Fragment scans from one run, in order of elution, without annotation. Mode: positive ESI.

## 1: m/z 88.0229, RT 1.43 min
productMz <- c(55.9340, 56.9649, 68.0503, 68.9421, 69.0344, 70.0643, 71.0694, 72.0446, 75.0099, 78.9852, 81.9389, 84.9603, 86.0592, 88.0227)
height <- c(185, 268, 106, 114, 87, 999, 119, 93, 138, 101, 180, 106, 93, 114)

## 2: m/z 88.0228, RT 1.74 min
productMz <- c(55.9346, 55.9792, 56.9647, 57.9346, 62.9829, 65.9643, 70.0124, 70.0647, 70.9405, 72.0461, 72.9373, 73.9363, 81.9378, 82.9807, 84.9592, 85.9614, 86.0572)
height <- c(57, 40, 145, 60, 60, 65, 76, 999, 58, 61, 129, 73, 94, 81, 52, 71, 47)

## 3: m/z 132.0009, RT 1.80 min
productMz <- c(56.9653, 60.9862, 62.9820, 70.0649, 71.0129, 72.9858, 78.9966, 79.0543, 80.9923, 84.0821, 84.9596, 85.0146, 86.0974, 86.9557, 86.9923, 87.0634, 88.0138, 88.9940, 97.0071, 99.0029, 103.0554, 104.0092, 108.9880, 111.9714, 113.0055, 114.9866, 115.9612, 116.9314, 118.0525, 118.9208, 118.9834, 118.9941, 119.9800, 120.0239, 122.0194, 126.9978)
height <- c(48, 329, 999, 50, 45, 51, 456, 49, 653, 45, 659, 44, 122, 44, 201, 55, 405, 111, 154, 609, 55, 204, 423, 52, 54, 46, 54, 144, 50, 50, 223, 92, 55, 70, 210, 255)

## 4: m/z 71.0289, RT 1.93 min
productMz <- c(56.9650, 62.0239, 64.0026, 69.0457, 71.0300)
height <- c(715, 465, 420, 749, 999)

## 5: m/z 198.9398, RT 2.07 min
productMz <- c(66.0188, 67.0201, 68.0163, 68.9823, 69.9830, 70.9795, 82.0138, 83.0155, 84.0116, 84.9598, 85.9639, 86.9929, 87.9939, 88.9906, 96.9886, 98.9606, 100.0246, 101.0269, 102.9709, 105.0034, 108.9618, 110.0089, 111.0106, 112.0066, 114.9559, 114.9716, 124.9404, 128.0197, 129.0206, 130.0176, 142.9506, 146.0301, 147.0309, 148.0275, 151.0362, 160.9619)
height <- c(202, 38, 67, 234, 42, 54, 199, 55, 58, 999, 23, 147, 33, 40, 58, 18, 68, 16, 29, 34, 18, 555, 179, 167, 23, 17, 27, 391, 153, 155, 26, 73, 29, 16, 20, 23)

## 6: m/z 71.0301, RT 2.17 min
productMz <- c(53.0186, 56.9663, 62.0230, 62.5255, 64.0034, 65.0043, 67.0544, 68.0499, 69.0447, 69.0564, 71.0289)
height <- c(250, 377, 168, 235, 148, 245, 678, 489, 382, 178, 999)

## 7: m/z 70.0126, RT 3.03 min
productMz <- c(55.9360, 56.9651)
height <- c(999, 947)

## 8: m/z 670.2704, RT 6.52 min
productMz <- c(114.0909, 232.1335, 250.1077, 261.1243, 262.1269, 276.0714, 280.0971, 280.1158, 281.0826, 281.1025, 284.1114, 299.0707, 299.0935, 300.0947, 317.0835, 317.1019, 318.1005, 334.0594, 335.0896, 343.1275, 345.0754, 367.0553, 394.1305, 409.1228, 411.1234, 411.1625, 412.0318, 413.0641, 413.2671, 414.2756, 415.1489, 431.0755, 477.2026, 478.2085, 479.2101, 559.1882)
height <- c(49, 56, 124, 999, 157, 62, 308, 79, 218, 108, 107, 96, 618, 70, 124, 243, 60, 53, 65, 61, 116, 90, 54, 51, 108, 54, 58, 90, 118, 93, 56, 228, 254, 109, 82, 63)

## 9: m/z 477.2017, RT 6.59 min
productMz <- c(84.9601, 197.1286, 198.1315, 213.0649, 216.0639, 219.1112, 230.0766, 232.0940, 234.0745, 235.0758, 253.0858, 261.1245, 264.0858, 265.1043, 266.1003, 267.1015, 271.0972, 280.0986, 281.0819, 282.0847, 283.1078, 284.1088, 289.1080, 298.1273, 299.0921, 300.0963, 301.0946, 301.1249, 303.0752, 303.1157, 317.0820, 317.1024, 318.1054, 319.1103, 335.0925, 449.2100)
height <- c(135, 151, 25, 16, 19, 16, 27, 20, 93, 62, 110, 77, 14, 35, 425, 45, 140, 21, 324, 43, 352, 69, 91, 14, 999, 148, 30, 42, 20, 19, 65, 455, 64, 15, 22, 16)

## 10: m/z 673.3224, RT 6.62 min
productMz <- c(235.0754, 280.0508, 281.0817, 282.0856, 299.0922, 300.0953, 301.0957, 303.0843, 305.1096, 317.1026, 318.1061, 319.1060, 449.2088, 455.2246, 477.2032, 478.2063, 495.2140)
height <- c(11, 11, 376, 56, 999, 145, 17, 17, 13, 463, 53, 11, 26, 15, 105, 21, 22)

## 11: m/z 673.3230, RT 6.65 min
productMz <- c(235.0761, 253.0871, 271.0973, 280.0506, 281.0818, 282.0853, 298.0610, 299.0922, 300.0954, 301.0966, 303.0848, 305.1093, 317.1027, 318.1062, 319.1075, 321.0963, 449.2098, 455.2257, 477.2034, 478.2083, 483.2211, 495.2127)
height <- c(12, 14, 11, 16, 392, 45, 12, 999, 126, 15, 18, 14, 448, 59, 12, 12, 22, 16, 103, 22, 11, 21)

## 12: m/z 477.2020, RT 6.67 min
productMz <- c(70.0654, 84.9598, 130.0654, 133.0509, 197.1289, 198.1306, 216.0638, 234.0746, 235.0759, 236.0884, 252.0853, 253.0877, 254.0913, 261.1252, 265.1030, 266.1014, 267.1048, 269.0915, 271.0963, 278.1001, 280.0499, 281.0816, 282.0839, 283.1098, 284.1139, 289.1075, 298.1266, 299.0923, 300.0956, 301.0961, 301.1258, 303.0709, 317.1031, 318.1065, 319.1068, 319.1259)
height <- c(21, 102, 24, 18, 225, 28, 21, 31, 70, 20, 25, 118, 17, 22, 22, 115, 49, 19, 157, 21, 23, 321, 47, 179, 49, 67, 19, 999, 119, 18, 44, 41, 406, 45, 18, 19)

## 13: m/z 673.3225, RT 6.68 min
productMz <- c(197.1280, 235.0763, 253.0866, 262.0400, 271.0967, 280.0500, 281.0818, 282.0855, 292.0490, 299.0924, 300.0958, 301.0974, 303.0840, 305.1093, 317.1028, 318.1068, 321.0967, 449.2060, 455.2256, 477.2028, 478.2066, 483.2200, 495.2134)
height <- c(14, 12, 21, 11, 15, 43, 349, 42, 11, 999, 154, 22, 13, 12, 496, 72, 12, 22, 15, 102, 25, 12, 14)

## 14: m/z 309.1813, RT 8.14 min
productMz <- c(70.0648, 71.0496, 75.0445, 81.0703, 84.9598, 102.9699, 105.0695, 114.0917, 120.0453, 123.0796, 123.0918, 134.0594, 135.0620, 140.0696, 141.0919, 151.0859, 152.0708, 153.0736, 155.1178, 169.0970, 190.0844, 195.0773, 196.0807, 209.1308, 221.0600, 239.0713, 245.0859, 247.1436, 257.0816, 258.0830, 262.1079, 269.0987, 275.0924, 285.0769, 303.0842, 309.1819)
height <- c(39, 24, 19, 25, 257, 20, 23, 28, 24, 21, 22, 110, 22, 70, 31, 55, 999, 72, 21, 78, 24, 435, 45, 27, 65, 73, 21, 20, 204, 23, 25, 26, 107, 66, 37, 254)

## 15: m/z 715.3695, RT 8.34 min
productMz <- c(267.1024, 285.1135, 295.0974, 296.1003, 298.0510, 299.0900, 313.1078, 314.1111, 315.1124, 316.0617, 317.1010, 319.1253, 331.1185, 332.1216, 477.2403, 483.2574, 505.2347, 506.2375, 511.2524, 523.2452)
height <- c(14, 11, 413, 60, 59, 10, 999, 145, 24, 87, 14, 11, 376, 59, 26, 20, 121, 36, 14, 17)

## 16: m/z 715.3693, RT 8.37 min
productMz <- c(249.0919, 267.1022, 285.1127, 295.0974, 296.1008, 298.0510, 299.0540, 313.1081, 314.1114, 315.1125, 316.0612, 317.0641, 317.1017, 319.1258, 331.1187, 332.1219, 477.2400, 483.2564, 505.2346, 506.2381, 511.2523, 523.2449)
height <- c(13, 17, 11, 440, 57, 69, 10, 999, 139, 25, 78, 13, 18, 15, 380, 56, 27, 21, 131, 36, 13, 17)

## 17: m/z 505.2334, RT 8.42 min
productMz <- c(70.0645, 84.9603, 110.0599, 114.0557, 122.0600, 211.1450, 214.0977, 236.0795, 237.0832, 249.0926, 256.0495, 267.1021, 268.1054, 279.1182, 285.1126, 286.1173, 292.1577, 294.1446, 295.0981, 295.1473, 296.1018, 297.1307, 298.0518, 298.1317, 303.1236, 304.1298, 313.1080, 314.1118, 315.1078, 315.1405, 316.0599, 317.1026, 317.1295, 331.1187, 332.1222, 369.1056)
height <- c(13, 70, 22, 18, 40, 109, 52, 41, 13, 56, 17, 106, 13, 19, 148, 20, 18, 80, 260, 13, 35, 70, 23, 19, 103, 13, 999, 133, 16, 34, 38, 16, 37, 451, 45, 20)

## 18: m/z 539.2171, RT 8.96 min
productMz <- c(86.0966, 211.1447, 212.1487, 217.1207, 245.1286, 246.1343, 253.9986, 264.0555, 267.1101, 282.0663, 283.0759, 284.0792, 287.0742, 295.1525, 296.1006, 299.1002, 301.0867, 301.1278, 302.0896, 303.0932, 313.1043, 314.1057, 317.1292, 319.0973, 320.1006, 327.1149, 327.2339, 329.0817, 330.0854, 331.0878, 331.1135, 332.1164, 333.0752, 345.1239, 347.0926, 348.0970)
height <- c(16, 185, 31, 22, 112, 23, 77, 33, 29, 44, 356, 55, 15, 15, 20, 45, 867, 16, 183, 19, 69, 15, 15, 365, 69, 50, 23, 999, 171, 24, 16, 16, 16, 15, 373, 64)

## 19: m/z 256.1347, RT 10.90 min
productMz <- c(69.0695, 79.0544, 81.0691, 83.0860, 91.0540, 93.0701, 95.0852, 96.0805, 107.0870, 112.0739, 117.0697, 119.0855, 125.0821, 133.1026, 140.0712, 143.0846, 146.0600, 150.0885, 170.0118, 173.1093, 186.0938, 192.1368, 199.1127, 211.0854, 212.1075, 213.1042, 214.0623, 224.0920, 226.0973, 228.1132, 229.1341, 236.0236, 239.1174, 241.0967, 241.1108, 256.1350)
height <- c(211, 297, 336, 248, 224, 441, 263, 308, 289, 396, 361, 316, 267, 205, 398, 275, 648, 357, 224, 562, 332, 410, 260, 254, 320, 316, 207, 238, 287, 394, 581, 271, 256, 297, 472, 999)

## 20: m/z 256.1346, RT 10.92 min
productMz <- c(56.9638, 67.0545, 69.0693, 70.0644, 71.0489, 81.0710, 85.0286, 86.0601, 91.0556, 93.0701, 105.0704, 107.0851, 112.0761, 114.0916, 142.0838, 144.0444, 146.0583, 150.0898, 170.0146, 173.1093, 186.0925, 188.0271, 190.9965, 192.1363, 197.1148, 199.1116, 203.9950, 212.1070, 213.1041, 218.1166, 229.1351, 237.1021, 241.0968, 254.0303, 254.1162, 256.1339)
height <- c(358, 449, 688, 521, 864, 377, 368, 606, 584, 569, 949, 839, 484, 440, 427, 584, 625, 952, 999, 405, 613, 342, 427, 980, 396, 352, 443, 528, 411, 405, 572, 694, 638, 355, 405, 691)

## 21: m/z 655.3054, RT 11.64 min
productMz <- c(70.0646, 114.0550, 114.0918, 115.0948, 159.0795, 180.0662, 191.1420, 194.0128, 199.1130, 212.0254, 222.0761, 230.0323, 233.1154, 258.0710, 279.1129, 291.1349, 293.1012, 299.1411, 301.1540, 320.0818, 328.1111, 330.1693, 337.1619, 338.1692, 384.1107, 386.1296, 400.1747, 402.1233, 418.1841, 471.1865, 472.1864, 541.1898, 542.2234, 543.2265, 544.2287, 655.3069)
height <- c(14, 18, 126, 23, 13, 31, 15, 30, 28, 34, 16, 14, 18, 13, 13, 13, 17, 14, 14, 24, 25, 24, 22, 24, 15, 14, 16, 16, 30, 102, 35, 14, 999, 262, 43, 343)

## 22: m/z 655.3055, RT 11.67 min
productMz <- c(86.0964, 96.0805, 97.0647, 107.0870, 109.0643, 114.0555, 114.0916, 115.0951, 133.1015, 180.0650, 191.1441, 192.1478, 196.0606, 199.1120, 212.0233, 225.0839, 230.0331, 257.0676, 258.0657, 274.1428, 286.1057, 293.1010, 312.1584, 330.1704, 338.1683, 388.1760, 402.1245, 418.1814, 434.1500, 471.1873, 485.2733, 541.1946, 542.2230, 543.2257, 544.2331, 655.3071)
height <- c(22, 25, 24, 18, 28, 28, 209, 38, 48, 31, 26, 17, 25, 22, 23, 16, 35, 16, 17, 25, 18, 25, 17, 19, 23, 25, 18, 30, 26, 78, 22, 23, 999, 295, 47, 397)

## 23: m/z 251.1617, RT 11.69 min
productMz <- c(57.0340, 59.0488, 67.0544, 83.0488, 84.9593, 86.0969, 91.0537, 95.0498, 105.0705, 107.0856, 111.0447, 112.0511, 115.9584, 119.0852, 130.9999, 131.0853, 133.0638, 140.0356, 145.0650, 145.1025, 147.0800, 149.0951, 151.9995, 157.1014, 160.0966, 175.1115, 191.1185, 193.0970, 194.0103, 194.0825, 205.1326, 211.1229, 211.1451, 215.1078, 217.1702, 251.1628)
height <- c(110, 148, 217, 327, 143, 130, 340, 134, 263, 200, 178, 313, 138, 163, 102, 317, 109, 128, 144, 139, 145, 154, 105, 106, 107, 177, 165, 122, 128, 105, 211, 115, 193, 110, 184, 999)

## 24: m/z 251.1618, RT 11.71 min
productMz <- c(70.0649, 71.0130, 71.0492, 79.0539, 81.0338, 83.0496, 85.0292, 86.0978, 88.0756, 91.0550, 95.0493, 105.0442, 105.0708, 107.0870, 114.0565, 115.9599, 117.0695, 119.0843, 121.0642, 131.0885, 133.0639, 134.0600, 147.0808, 151.0504, 162.0601, 170.0135, 171.0784, 173.0958, 175.1122, 179.0462, 189.1268, 198.0567, 205.0234, 205.1339, 222.0799, 251.1618)
height <- c(99, 56, 69, 63, 88, 104, 67, 72, 66, 108, 83, 79, 124, 78, 62, 115, 147, 84, 90, 98, 88, 67, 81, 60, 82, 93, 60, 96, 63, 74, 68, 59, 63, 63, 64, 999)

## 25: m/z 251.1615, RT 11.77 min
productMz <- c(56.9644, 70.0657, 79.0540, 83.0501, 83.0866, 86.0966, 91.0546, 93.0695, 105.0703, 107.0861, 109.0651, 110.0733, 111.0438, 115.9604, 117.0697, 133.0647, 133.1007, 134.0609, 145.1019, 146.0615, 147.0656, 152.0026, 158.0587, 162.0546, 170.0134, 175.1095, 178.0864, 191.1558, 199.1108, 210.0801, 220.0721, 233.1300, 234.9523, 237.1079, 249.1420, 251.1627)
height <- c(88, 124, 148, 94, 51, 126, 120, 82, 170, 134, 96, 58, 84, 88, 142, 50, 85, 90, 87, 105, 49, 54, 73, 85, 65, 59, 65, 77, 67, 54, 52, 61, 71, 51, 60, 999)

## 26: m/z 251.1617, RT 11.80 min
productMz <- c(56.9633, 59.0489, 67.0544, 69.0340, 70.0640, 71.0494, 83.0495, 84.9606, 85.0273, 86.0980, 91.0543, 93.0702, 105.0700, 107.0872, 112.0495, 114.0557, 117.0701, 119.0862, 120.0452, 124.0390, 133.1025, 134.0602, 137.0602, 146.0597, 162.0551, 182.0591, 191.1549, 194.0136, 210.0558, 212.0810, 221.1285, 222.1331, 227.1769, 235.0872, 249.1519, 251.1618)
height <- c(98, 132, 69, 87, 65, 84, 164, 66, 74, 73, 158, 96, 140, 96, 66, 108, 107, 118, 63, 84, 68, 78, 70, 70, 170, 63, 98, 77, 168, 73, 106, 68, 68, 106, 76, 999)

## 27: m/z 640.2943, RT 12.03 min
productMz <- c(70.0652, 86.0966, 95.0857, 114.0542, 114.0914, 177.0915, 180.0676, 194.0133, 196.0605, 203.1398, 212.0244, 215.1060, 217.1234, 222.0781, 225.0857, 259.1146, 261.1653, 274.1421, 293.0988, 295.1285, 300.1945, 312.1595, 314.1694, 324.1528, 328.1133, 386.1440, 402.1260, 456.1741, 457.1786, 521.2847, 522.2845, 527.2123, 528.2151, 529.2149, 543.1768, 640.2960)
height <- c(14, 22, 16, 21, 15, 13, 25, 12, 13, 15, 17, 14, 28, 12, 37, 13, 15, 23, 25, 13, 12, 16, 12, 18, 24, 12, 17, 90, 21, 16, 11, 999, 262, 52, 12, 601)

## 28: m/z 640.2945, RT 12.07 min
productMz <- c(105.0689, 114.0549, 114.0924, 189.1276, 199.1098, 203.1393, 215.1069, 217.1222, 225.0862, 275.1426, 312.1617, 324.1592, 328.1122, 338.1658, 352.1524, 437.2384, 456.1757, 457.1779, 521.2837, 527.2122, 528.2153, 529.2177, 543.1776, 640.2971)
height <- c(12, 12, 14, 12, 18, 16, 12, 12, 32, 10, 10, 11, 12, 11, 10, 17, 95, 21, 16, 999, 260, 62, 10, 602)

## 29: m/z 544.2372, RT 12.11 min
productMz <- c(70.0647, 86.0971, 109.0652, 114.0554, 180.0661, 187.1138, 194.0124, 196.1339, 199.1131, 202.1344, 207.1132, 215.1066, 217.1217, 230.0349, 360.1172, 361.1200, 431.1550, 432.1575, 433.1601, 544.2386)
height <- c(7, 7, 5, 6, 9, 5, 6, 26, 6, 7, 6, 9, 11, 6, 94, 17, 178, 45, 7, 999)

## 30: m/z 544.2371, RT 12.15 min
productMz <- c(114.0550, 196.1334, 215.1073, 217.1244, 360.1172, 361.1198, 431.1547, 432.1578, 433.1598, 544.2385)
height <- c(6, 16, 5, 6, 75, 10, 180, 32, 6, 999)

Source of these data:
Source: Streptomyces
Instrument: maXis
Study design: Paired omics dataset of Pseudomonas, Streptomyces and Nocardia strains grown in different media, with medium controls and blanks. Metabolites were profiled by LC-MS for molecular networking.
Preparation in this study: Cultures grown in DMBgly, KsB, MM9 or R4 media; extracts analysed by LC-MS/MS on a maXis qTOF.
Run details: strain: DH12; medium: R4
Data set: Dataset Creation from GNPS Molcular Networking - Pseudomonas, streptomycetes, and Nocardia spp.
